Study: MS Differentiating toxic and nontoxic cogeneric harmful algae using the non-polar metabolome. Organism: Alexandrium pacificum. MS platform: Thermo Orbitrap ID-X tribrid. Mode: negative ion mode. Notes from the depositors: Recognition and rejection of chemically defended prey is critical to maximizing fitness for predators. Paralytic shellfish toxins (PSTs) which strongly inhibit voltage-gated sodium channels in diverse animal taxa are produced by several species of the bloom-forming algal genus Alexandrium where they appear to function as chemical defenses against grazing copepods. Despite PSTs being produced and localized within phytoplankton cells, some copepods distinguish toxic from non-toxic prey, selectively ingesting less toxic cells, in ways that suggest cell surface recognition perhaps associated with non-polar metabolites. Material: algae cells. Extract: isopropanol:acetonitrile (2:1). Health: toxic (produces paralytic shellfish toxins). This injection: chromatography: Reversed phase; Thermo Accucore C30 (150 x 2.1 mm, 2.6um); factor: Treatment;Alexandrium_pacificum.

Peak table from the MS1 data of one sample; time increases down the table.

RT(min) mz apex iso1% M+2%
2.32 559.377 6.2e5 - -
2.32 471.333 5.8e5 - -
2.32 379.322 5.4e5 - -
2.32 505.391 5.4e5 - -
2.32 791.532 4.7e5 - -
2.33 697.490 1.7e6 46 -
2.33 741.516 1.2e6 - -
2.33 749.521 9.5e5 - -
2.33 1019.559 9.4e5 91 -
2.33 779.532 9.2e5 52 -
2.33 755.532 9.0e5 - -
2.33 763.537 8.0e5 78 -
2.33 710.493 7.6e5 - -
2.33 754.519 7.5e5 - -
2.33 425.306 6.9e5 - -
2.33 835.558 6.4e5 - -
2.33 895.616 5.6e5 - -
2.33 753.459 4.1e5 - -
2.33 807.451 4.0e5 - -
2.34 383.353 1.8e6 - -
2.34 751.443 5.8e5 - -
2.34 615.403 5.5e5 - -
2.34 769.454 5.0e5 - -
2.35 851.589 8.6e5 - -
2.35 600.456 7.9e5 - -
2.35 962.932 5.7e5 - -
2.35 685.526 5.6e5 - -
2.35 636.456 5.6e5 - -
2.35 650.472 5.5e5 - -
2.35 429.286 1.0e6 - -
2.35 314.278 8.8e5 - -
2.35 756.535 5.3e5 - -
2.36 923.590 1.7e6 51 -
2.36 613.468 1.5e6 - -
2.36 441.395 1.5e6 - -
2.36 528.436 1.1e6 - -
2.36 879.584 5.5e5 - -
2.36 830.478 4.8e5 - -
2.36 719.547 4.7e5 - -
2.37 463.380 1.7e6 36 -
2.37 871.485 1.6e6 56 -
2.37 455.402 7.7e5 - -
2.37 473.341 4.9e5 - -
2.38 475.271 7.0e5 - -
2.39 795.563 1.3e6 58 -
2.39 489.372 1.1e6 - -
2.39 797.579 1.1e6 44 -
2.39 837.574 1.0e6 - -
2.39 793.547 9.9e5 - -
2.39 708.514 8.7e5 - -
2.39 713.521 8.4e5 - -
2.39 869.473 8.4e5 - -
2.39 953.509 8.4e5 - -
2.39 712.509 8.0e5 - -
2.39 455.302 7.3e5 - -
2.39 777.642 6.6e5 - -
2.39 643.434 6.4e5 - -
2.39 769.584 6.2e5 - -
2.40 635.489 1.9e6 46 -
2.40 723.505 1.8e6 44 -
2.40 641.500 1.8e6 38 -
2.40 735.542 1.7e6 - -
2.40 781.547 1.5e6 45 -
2.40 779.568 1.5e6 61 -
2.40 563.431 1.4e6 40 -
2.40 767.532 1.3e6 48 -
2.40 405.265 1.2e6 - -
2.40 677.500 1.2e6 54 -
2.40 556.429 1.2e6 - -
2.40 783.457 1.2e6 - -
2.40 735.505 1.1e6 - -
2.40 969.504 1.1e6 72 -
2.40 769.547 1.1e6 43 -
2.40 173.436 1.0e6 - -
2.40 591.463 9.9e5 - -
2.40 777.552 9.2e5 - -
2.40 835.594 9.1e5 - -
2.40 365.246 9.0e5 - -
2.40 893.636 8.8e5 - -
2.40 647.489 8.7e5 - -
2.40 523.474 8.6e5 - -
2.40 571.457 8.4e5 - -
2.40 531.383 7.5e5 - -
2.40 570.481 7.2e5 - -
2.40 487.357 6.9e5 - -
2.40 853.605 6.6e5 - -
2.40 517.368 6.1e5 - -
2.40 881.600 6.0e5 - -
2.40 855.490 5.7e5 - -
2.40 629.419 5.3e5 - -
2.40 599.489 4.8e5 - -
2.41 739.537 1.9e6 49 -
2.41 545.363 1.8e6 37 -
2.41 669.495 1.8e6 46 -
2.41 721.526 1.8e6 46 -
2.41 737.521 1.8e6 53 -
2.41 663.484 1.6e6 37 -
2.41 869.575 1.6e6 52 -
2.41 577.447 1.6e6 45 -
2.41 765.552 1.6e6 46 -
